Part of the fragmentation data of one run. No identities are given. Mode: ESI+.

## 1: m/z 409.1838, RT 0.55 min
175.1174 16
178.0877 16
188.1132 19
207.0550 17
250.0681 19
269.1417 16
349.1789 71
352.9130 16
407.1882 304
409.1836 999

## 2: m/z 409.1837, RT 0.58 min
147.1022 14
151.0782 14
185.0863 16
249.1158 14
277.0095 16
293.0067 18
349.1801 30
371.1914 25
407.1882 250
409.1826 999

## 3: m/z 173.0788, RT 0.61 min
109.1026 91
119.9499 133
126.0980 109
128.1421 67
131.9270 72
150.0163 112
173.0773 999

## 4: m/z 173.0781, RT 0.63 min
84.9595 55
88.9507 55
104.0042 49
113.9627 59
148.9743 144
149.9385 152
150.0164 51
156.0101 55
159.1180 92
173.0792 999

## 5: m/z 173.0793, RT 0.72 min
84.9591 88
94.0737 110
124.0290 122
132.0024 102
145.1887 76
148.9791 105
149.9376 96
158.0269 122
162.0128 110
173.0797 999

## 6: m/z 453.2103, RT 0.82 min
97.0283 21
153.0072 23
243.0834 22
291.9555 27
338.1004 24
386.0601 22
393.2100 149
394.2121 29
451.2153 454
453.2076 999

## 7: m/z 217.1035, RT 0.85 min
121.9710 75
129.0537 93
144.0792 255
155.0720 137
166.9265 80
173.0777 114
173.1011 86
182.1481 84
197.9275 82
217.1028 999

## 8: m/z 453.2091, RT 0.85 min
170.1039 39
247.8837 38
257.9614 41
269.0334 37
319.9054 39
393.2087 56
394.2167 56
433.1949 40
451.2142 987
453.2111 999

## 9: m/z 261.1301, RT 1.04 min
85.0267 53
140.1161 145
170.0627 141
187.1443 160
225.1109 121
238.0135 189
253.2621 97
261.1323 999

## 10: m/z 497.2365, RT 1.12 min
125.0998 45
241.0369 42
281.1776 48
283.1187 44
296.0003 40
326.1104 61
412.9611 43
437.2258 91
495.2422 601
497.2345 999

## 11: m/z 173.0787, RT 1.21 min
84.9579 154
125.9608 164
130.9630 98
131.9316 95
133.9264 82
148.0208 90
149.9431 252
150.0130 87
155.9724 141
173.0784 999

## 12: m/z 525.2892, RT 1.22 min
133.0857 45
140.0620 48
227.0340 46
346.9654 45
365.8370 46
371.9884 47
470.7715 49
507.2443 50
519.7872 51
525.2880 999

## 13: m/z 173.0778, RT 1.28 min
89.9393 112
90.9037 130
120.9809 243
122.0195 69
128.9817 109
130.9639 105
132.0044 203
149.9677 145
150.0156 210
173.0775 999

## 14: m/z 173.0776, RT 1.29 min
84.9598 214
108.9179 129
115.9751 129
122.0205 97
129.9899 104
132.0039 85
150.0124 286
151.9334 107
156.0595 119
173.0787 999

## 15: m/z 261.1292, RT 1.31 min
88.9549 121
121.0650 179
126.9486 134
128.9669 112
177.8806 130
202.0821 278
219.9414 152
241.0374 175
243.0497 134
261.1296 999

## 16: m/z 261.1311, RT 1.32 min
116.0493 796
143.9902 571
152.0111 999
155.9945 652
160.0742 469
198.9018 591
233.0532 530
241.9215 693
244.1708 408
259.0146 469

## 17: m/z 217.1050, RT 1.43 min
171.0860 54
173.0807 128
217.1014 999

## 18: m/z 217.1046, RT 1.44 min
83.0489 29
141.0457 108
155.0751 89
192.9391 116
198.1888 84
217.1040 999

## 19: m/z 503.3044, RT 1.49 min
89.0590 999
107.0759 62
131.0709 115
133.0847 878
134.0872 69
177.1121 453
221.1351 209
266.1650 65
358.0309 73
415.2534 75

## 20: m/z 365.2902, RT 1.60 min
133.0751 81
156.1373 537
183.1491 999
184.1538 165
205.0910 92
222.0857 90
248.8940 73
249.0155 75
272.8184 87
317.1988 83

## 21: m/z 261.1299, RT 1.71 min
139.9911 409
161.0843 363
167.9879 697
218.9723 379
219.0975 999
231.9789 409
234.0676 484
242.9949 333
254.8745 379
259.1130 484

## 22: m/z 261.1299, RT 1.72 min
105.0351 94
115.9419 144
124.0830 91
155.9710 102
166.9795 97
194.0019 89
198.0401 94
202.9987 122
211.0256 113
261.1309 999

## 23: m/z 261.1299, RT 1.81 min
95.0839 94
126.0897 83
149.0601 115
220.0161 88
229.0324 91
236.8617 102
237.9447 80
239.0154 115
244.1895 78
261.1287 999

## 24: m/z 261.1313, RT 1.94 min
114.0621 76
137.0135 84
137.0610 41
176.9730 70
186.1298 178
261.1312 999

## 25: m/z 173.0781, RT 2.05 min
98.9758 117
113.9376 100
132.9556 107
144.9525 110
148.9770 124
149.9388 356
162.9952 103
167.9435 277
169.1206 103
173.0773 999

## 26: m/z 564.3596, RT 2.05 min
89.0587 708
133.0857 771
177.1109 999
239.1567 251
272.9188 223
285.0773 211
308.9597 228
402.0500 217
547.3286 514
549.3627 234

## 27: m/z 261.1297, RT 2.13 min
160.9171 125
170.9444 94
175.0063 116
219.0065 192
224.2161 112
237.0963 183
242.9158 161
259.1127 143
261.1300 999

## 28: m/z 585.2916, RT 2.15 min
96.0511 36
181.0555 39
213.0779 47
224.9479 50
239.2266 55
366.1820 36
479.7301 35
525.2851 85
583.2918 999
585.2914 759

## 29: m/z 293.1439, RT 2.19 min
139.0529 219
161.0630 104
161.1358 107
215.0614 98
251.0820 181
261.9145 98
271.0970 101
274.1926 98
291.1158 98
293.1457 999

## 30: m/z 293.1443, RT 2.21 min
163.0137 163
167.0186 126
173.1213 135
184.0739 132
205.0881 160
207.0501 277
225.0668 138
251.0788 375
290.1880 194
293.1427 999

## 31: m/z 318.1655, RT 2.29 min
80.0564 84
107.0678 101
143.0023 72
148.0465 126
165.0944 124
188.9113 89
212.0884 74
310.0825 80
315.1083 86
318.1663 999

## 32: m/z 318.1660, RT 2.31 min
89.0579 461
102.0665 164
124.0842 105
129.0487 115
133.0851 271
155.1066 145
170.0855 98
177.1101 111
255.2314 160
318.1657 999

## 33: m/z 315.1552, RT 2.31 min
89.0617 231
166.0897 366
175.1004 166
180.9671 175
207.0470 201
240.1623 161
293.1583 240
308.0502 183
313.1589 314
315.1562 999

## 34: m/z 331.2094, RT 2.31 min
89.0586 265
98.9873 51
124.0615 47
133.0922 70
144.0813 107
166.0914 79
175.0956 60
207.0592 48
329.1445 74
331.2099 999

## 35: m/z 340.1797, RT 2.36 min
80.0551 39
89.0574 84
124.0823 36
133.0844 73
177.1049 30
179.0190 28
245.0913 28
338.1726 86
338.6748 32
340.1778 999

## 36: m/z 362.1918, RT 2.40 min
80.0563 28
89.0596 120
133.0850 62
144.0746 40
153.0619 24
177.1104 49
245.0301 23
359.6860 62
360.1837 81
362.1915 999

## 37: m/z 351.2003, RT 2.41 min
87.0449 309
89.0574 999
111.0757 209
133.0845 457
166.0893 582
175.0929 241
177.1113 465
259.2014 177
283.1660 225
283.1923 180

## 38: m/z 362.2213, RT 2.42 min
80.0547 122
87.0465 102
89.0595 999
90.0628 80
102.0687 284
133.0866 543
146.0953 104
177.1090 66
360.1738 75
360.2080 97

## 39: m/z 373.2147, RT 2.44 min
89.0599 999
107.0687 97
120.0785 74
133.0866 718
144.0797 104
155.1054 92
175.0992 110
177.1111 393
188.1018 89
204.0645 107

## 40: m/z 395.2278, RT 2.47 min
89.0604 999
133.0866 593
144.0774 379
166.0900 395
177.1123 456
178.1135 94
188.1044 110
221.1372 100
393.2116 127
393.3011 194

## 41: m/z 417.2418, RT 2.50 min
89.0603 931
107.0669 129
117.0905 120
133.0851 999
144.0781 363
146.0886 269
166.0903 324
168.1050 188
177.1114 560
292.2263 159

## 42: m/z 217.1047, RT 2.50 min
153.0904 95
171.1359 73
189.1187 95
198.1580 128
217.1032 999

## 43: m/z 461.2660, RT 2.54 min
89.0593 999
90.0624 126
124.0794 150
133.0868 855
144.0785 270
155.1026 85
166.0917 350
177.1122 375
188.1028 199
283.1804 93

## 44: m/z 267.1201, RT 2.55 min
79.0555 242
98.1045 188
125.0985 351
173.0964 242
181.0360 218
181.0862 198
187.0744 208
213.0944 228
249.1068 351
267.1201 999

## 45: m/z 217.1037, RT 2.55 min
81.0704 176
86.9735 78
88.0739 90
95.0852 178
106.0872 69
118.0781 121
153.0962 116
156.1810 64
163.0313 78
217.1045 999

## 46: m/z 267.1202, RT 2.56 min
124.0160 96
125.0962 99
135.0548 154
138.0218 119
159.0814 96
191.0227 107
205.0943 131
207.0990 107
208.8803 125
267.1235 999

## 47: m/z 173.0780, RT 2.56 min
112.9734 318
144.0460 327
148.9783 362
150.0118 336
155.1052 354
155.9694 292
156.1030 495
160.0609 380
162.9673 256
173.0763 999

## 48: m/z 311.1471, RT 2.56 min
83.0089 62
117.0675 69
121.0958 69
211.0374 58
243.9134 97
251.1299 67
309.1323 129
309.1649 166
309.2120 64
311.1456 999

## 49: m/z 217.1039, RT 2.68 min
100.0728 127
119.0862 149
131.0844 172
131.9703 149
156.1740 199
164.1481 176
167.1020 149
174.0236 145
198.1839 298
217.1036 999

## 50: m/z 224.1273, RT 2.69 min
94.0404 55
109.1027 110
137.0995 74
149.0212 110
151.0959 117
162.1260 85
177.0597 81
195.0880 131
195.1204 72
224.1282 999

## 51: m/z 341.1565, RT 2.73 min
95.0836 279
159.1113 122
192.9967 109
205.0451 127
276.0603 147
279.1544 147
281.1331 301
289.1883 93
339.1765 301
341.1591 999

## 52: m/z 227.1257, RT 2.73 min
103.9745 51
128.0448 92
128.9544 82
181.1230 69
227.1269 999

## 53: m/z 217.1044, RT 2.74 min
85.0651 119
99.0806 149
129.0684 116
174.1893 138
192.9502 123
213.9147 60
215.1006 145
217.1069 999

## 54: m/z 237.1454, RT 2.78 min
115.0535 75
141.0924 58
176.0159 56
177.0573 73
192.0106 80
193.1200 90
194.0504 82
213.9177 82
237.1471 999

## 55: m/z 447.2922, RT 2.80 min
110.0622 27
111.0759 25
126.0906 31
149.0212 33
177.1107 37
211.0861 27
211.1316 35
445.2114 44
445.2737 206
447.2905 999

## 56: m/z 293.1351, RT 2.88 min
109.0991 221
120.0789 140
137.1000 140
140.0653 140
145.1023 347
151.1091 151
152.1194 181
201.0894 147
233.1119 225
293.1356 999

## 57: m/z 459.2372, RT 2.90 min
89.0603 234
95.0434 177
229.0898 245
363.1890 297
381.2097 231
383.2106 180
399.2188 335
400.2177 324
457.3091 245
459.2335 999

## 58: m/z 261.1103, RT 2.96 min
88.0668 48
111.0381 49
129.0676 48
135.0785 32
164.1528 58
182.1535 41
201.0212 68
213.0551 37
259.1089 48
261.1092 999

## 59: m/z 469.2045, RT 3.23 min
91.0530 44
105.0689 41
119.0844 58
147.1166 230
347.1836 42
349.1621 45
407.2037 162
409.1854 227
467.2253 611
469.2046 999

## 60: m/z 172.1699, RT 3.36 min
116.0600 59
118.9229 87
118.9428 73
149.0291 138
172.1676 999

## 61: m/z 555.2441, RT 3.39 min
131.0865 83
133.1019 59
145.0994 74
173.1328 133
373.1988 63
493.2419 150
494.2421 62
495.2190 189
553.2638 999
555.2446 752

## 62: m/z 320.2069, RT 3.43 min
81.0379 137
81.0682 782
95.0546 154
107.0882 271
123.1148 999
124.1201 297
179.1459 190
181.1575 174
243.1611 324
263.1577 170

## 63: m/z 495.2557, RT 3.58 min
93.0687 80
131.0849 55
133.1005 86
175.1471 74
315.1955 60
375.2022 61
377.1880 60
437.2108 85
493.2522 70
495.2554 999

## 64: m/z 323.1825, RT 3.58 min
81.0714 159
125.0547 92
127.1047 120
151.1058 95
215.1808 92
235.1886 95
237.1766 95
263.1593 413
321.2807 92
323.1858 999

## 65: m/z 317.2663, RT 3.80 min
95.0435 479
97.0661 581
107.0840 754
111.1147 999
147.1052 500
179.1446 693
245.2220 489
256.2653 999
263.2342 581
315.1757 662

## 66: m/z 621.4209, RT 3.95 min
121.0987 15
187.1473 13
204.9731 22
245.9385 16
246.9199 23
309.9470 14
311.9518 19
383.2216 23
619.4312 17
621.4187 999

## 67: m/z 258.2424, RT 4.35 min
90.0580 34
98.9752 11
195.1078 12
212.2381 14
213.1152 11
216.1069 12
230.2475 338
231.2510 52
240.2298 128
258.2418 999

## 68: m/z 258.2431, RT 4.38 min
95.0854 16
105.0731 14
129.0514 15
161.1331 24
212.2370 18
213.2348 14
230.2482 595
231.2490 66
240.2336 253
258.2434 999

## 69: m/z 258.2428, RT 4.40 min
81.0696 26
86.0607 30
93.0716 29
200.9239 46
212.2383 59
230.2493 732
231.2566 38
240.2318 393
241.2339 32
258.2443 999

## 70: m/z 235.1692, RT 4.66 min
89.0605 75
97.0660 57
119.0841 52
121.0895 83
130.9989 38
179.1002 190
203.8796 46
235.1665 999

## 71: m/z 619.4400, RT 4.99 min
323.2562 114
619.4406 999

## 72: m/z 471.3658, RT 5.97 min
89.0599 12
133.0854 11
177.1120 6
311.2955 50
469.3130 103
471.3658 999

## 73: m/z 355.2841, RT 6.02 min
79.0549 40
81.0688 59
87.0433 48
95.0491 334
109.1016 39
113.0591 393
277.2523 999
278.2554 154
295.2641 740
296.2663 109

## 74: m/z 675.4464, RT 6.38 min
95.0872 12
117.0921 23
175.1341 11
309.2762 9
311.2960 16
317.0558 10
363.1639 19
615.4464 36
673.4518 468
675.4456 999

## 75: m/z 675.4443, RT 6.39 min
117.0915 17
119.0843 16
121.1039 13
159.1195 15
173.1507 14
326.3066 13
536.5399 20
615.4472 21
673.4496 257
675.4455 999

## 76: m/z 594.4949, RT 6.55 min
87.0464 25
89.0602 31
133.0866 36
177.1114 21
311.2955 999
312.2997 127
549.4302 103
550.4438 43
592.4220 22
594.4962 603

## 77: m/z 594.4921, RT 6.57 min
88.0424 29
95.0843 39
133.0863 48
311.2948 999
312.2986 315
549.4389 153
550.4498 51
591.3870 43
592.3914 32
594.4959 724

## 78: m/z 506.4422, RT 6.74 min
81.0690 29
89.0584 58
133.0863 41
195.1239 41
283.2625 40
284.2621 47
311.2944 999
312.2977 223
461.3861 67
506.4405 167

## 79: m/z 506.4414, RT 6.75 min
95.0865 42
195.1225 78
283.2580 72
284.2705 32
311.2935 999
312.2960 212
313.2982 42
379.3050 34
461.3763 98
506.4410 160

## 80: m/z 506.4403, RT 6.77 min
89.0556 77
117.0552 52
123.1151 59
131.0677 52
283.2528 53
284.2632 58
311.2951 999
312.3002 210
369.3505 63
419.7936 61

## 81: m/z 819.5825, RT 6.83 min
95.0865 12
135.1163 12
283.2636 10
339.3262 42
340.3258 49
507.2903 9
815.6313 27
816.6406 11
817.5607 23
819.5806 999

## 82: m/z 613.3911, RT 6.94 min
135.1156 22
191.1540 24
199.1309 22
249.2102 23
275.1070 48
371.3672 32
372.3718 26
541.3716 342
542.3731 63
613.3906 999

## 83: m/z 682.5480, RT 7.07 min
89.0587 78
266.2864 60
339.3284 704
340.3297 224
538.5192 227
539.5278 136
665.5292 110
679.4742 999
680.4805 509
682.5423 123

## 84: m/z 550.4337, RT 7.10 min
81.0690 23
151.1219 31
197.1301 31
225.1243 37
243.1288 20
311.2942 999
312.2993 152
313.3008 25
355.2585 27
550.4290 70

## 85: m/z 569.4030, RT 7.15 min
82.0712 22
145.0947 25
149.0980 19
221.1516 47
251.1838 17
264.1571 21
312.3009 22
419.2964 20
567.4818 19
569.4032 999

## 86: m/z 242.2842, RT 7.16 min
85.1009 131
151.1065 96
242.2862 999

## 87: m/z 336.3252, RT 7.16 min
124.9394 58
126.0798 58
138.0905 61
151.1532 51
167.0863 48
169.1949 48
181.1000 48
226.1781 66
233.1392 51
336.3254 999

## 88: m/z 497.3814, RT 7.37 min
95.0923 29
98.9834 124
111.1057 23
116.9951 49
125.1325 40
158.1566 33
213.1119 29
294.2989 31
330.2310 23
497.3815 999

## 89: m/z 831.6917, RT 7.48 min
95.0855 13
264.2686 16
283.2635 999
284.2675 160
285.2688 24
311.2941 845
312.2967 193
313.3046 25
355.3135 14
810.6808 11

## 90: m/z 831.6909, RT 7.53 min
83.0848 13
93.0700 14
99.0812 17
117.0900 14
264.2676 17
283.2626 999
284.2660 244
311.2945 950
312.2987 195
313.3002 27

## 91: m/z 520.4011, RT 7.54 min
149.0946 93
190.1225 41
191.1049 64
232.1370 47
250.1431 331
251.1469 69
278.1370 116
408.2756 61
409.2807 57
520.3983 999

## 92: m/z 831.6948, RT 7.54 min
117.0911 17
264.2679 25
283.2629 999
284.2672 205
285.2689 32
311.2947 912
312.2961 171
313.3029 27
415.3389 17
655.4808 13

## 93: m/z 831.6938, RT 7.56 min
95.0836 13
264.2817 12
283.2635 999
284.2661 198
311.2939 902
312.2985 214
313.3029 23
775.5374 12

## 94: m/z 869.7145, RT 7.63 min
98.9839 999
116.9944 85
267.1718 169
268.1770 18
285.1835 12
435.3595 213
436.3634 43
593.2762 11
865.7056 12

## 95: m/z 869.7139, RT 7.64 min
98.9839 999
116.9944 64
267.1720 165
268.1758 14
435.3591 183
436.3639 47
533.2559 11
593.2728 11

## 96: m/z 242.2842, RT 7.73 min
147.1198 156
242.2829 999

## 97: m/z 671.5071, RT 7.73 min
135.1182 26
149.1325 31
161.1311 24
283.2643 113
299.2581 67
357.2796 83
358.2836 21
368.3605 20
669.4833 25
671.5070 999

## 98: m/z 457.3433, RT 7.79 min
79.0597 115
84.0841 70
85.0683 106
95.0854 80
107.0473 87
177.0750 67
289.1518 72
379.3335 70
455.4271 89
457.3407 999

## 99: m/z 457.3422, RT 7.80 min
118.0638 38
130.0816 57
135.1163 47
166.0770 38
289.1545 110
311.3004 37
347.2206 41
348.2437 41
455.3321 43
457.3419 999

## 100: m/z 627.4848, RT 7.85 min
197.1334 16
241.1600 12
261.1458 15
325.2525 19
335.2370 45
353.2450 139
354.2506 18
371.2568 80
372.2616 24
627.4814 999

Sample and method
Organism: Homo sapiens
Acquired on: maXis
Study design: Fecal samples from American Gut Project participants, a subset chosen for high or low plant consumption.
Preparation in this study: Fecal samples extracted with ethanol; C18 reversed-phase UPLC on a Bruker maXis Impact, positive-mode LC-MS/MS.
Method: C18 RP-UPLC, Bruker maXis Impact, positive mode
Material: feces
Extract: ethanol
Project: AGP high/low plant consumption subset
Repository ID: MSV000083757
